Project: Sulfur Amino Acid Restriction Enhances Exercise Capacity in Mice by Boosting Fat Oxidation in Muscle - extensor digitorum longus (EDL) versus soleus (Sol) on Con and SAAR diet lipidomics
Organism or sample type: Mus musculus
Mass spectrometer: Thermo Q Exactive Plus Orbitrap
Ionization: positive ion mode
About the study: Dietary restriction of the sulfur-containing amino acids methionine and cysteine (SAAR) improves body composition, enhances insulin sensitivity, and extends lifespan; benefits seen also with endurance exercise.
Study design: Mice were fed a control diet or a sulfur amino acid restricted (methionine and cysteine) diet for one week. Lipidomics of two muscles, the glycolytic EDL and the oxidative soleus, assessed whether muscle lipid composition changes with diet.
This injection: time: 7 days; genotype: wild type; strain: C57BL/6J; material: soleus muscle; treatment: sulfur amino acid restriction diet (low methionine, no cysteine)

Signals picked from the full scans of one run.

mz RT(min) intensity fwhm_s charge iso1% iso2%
383.167 6.18 1.6e6 13 - - -
547.214 6.18 9.0e5 19 - - -
506.259 6.18 8.2e5 46 - - -
802.442 6.18 7.8e5 38 - - -
580.296 6.18 7.3e5 66 - - -
399.237 6.18 5.2e5 85 - - -
876.478 6.18 4.8e5 7 - - -
569.291 6.18 4.5e5 22 - - -
733.361 6.18 4.0e5 21 - - -
299.163 6.18 3.2e5 7 - - -
728.405 6.21 1.3e6 45 1 37 -
578.316 6.21 1.2e6 60 - - -
565.305 6.21 4.4e5 31 - - -
509.314 6.23 2.4e6 24 - - -
806.437 6.23 2.1e6 18 1 41 -
490.264 6.23 1.0e6 77 - - -
610.379 6.23 8.4e5 67 - - -
786.447 6.23 6.2e5 50 - - -
672.343 6.23 5.6e5 32 - - -
330.227 6.23 4.6e5 43 - - -
460.253 6.23 4.3e5 57 - - -
742.384 6.23 3.9e5 38 - - -
564.337 6.25 2.0e6 67 1 28 -
367.172 6.25 1.6e6 26 - - -
341.231 6.25 1.4e6 13 - - -
655.373 6.25 6.5e5 36 - - -
811.392 6.25 5.8e5 11 - - -
585.287 6.25 5.8e5 40 - - -
494.295 6.28 2.9e6 64 1 27 -
589.282 6.28 2.8e6 40 1 28 -
612.358 6.28 1.7e6 35 - - -
610.343 6.28 1.3e6 63 - - -
737.355 6.28 1.2e6 19 - - -
880.473 6.28 8.9e5 17 - - -
534.290 6.28 8.3e5 57 - - -
594.311 6.28 7.8e5 63 - - -
700.374 6.28 6.1e5 39 - - -
701.335 6.28 4.2e5 33 - - -
511.251 6.28 4.2e5 40 - - -
878.458 6.28 4.2e5 14 - - -
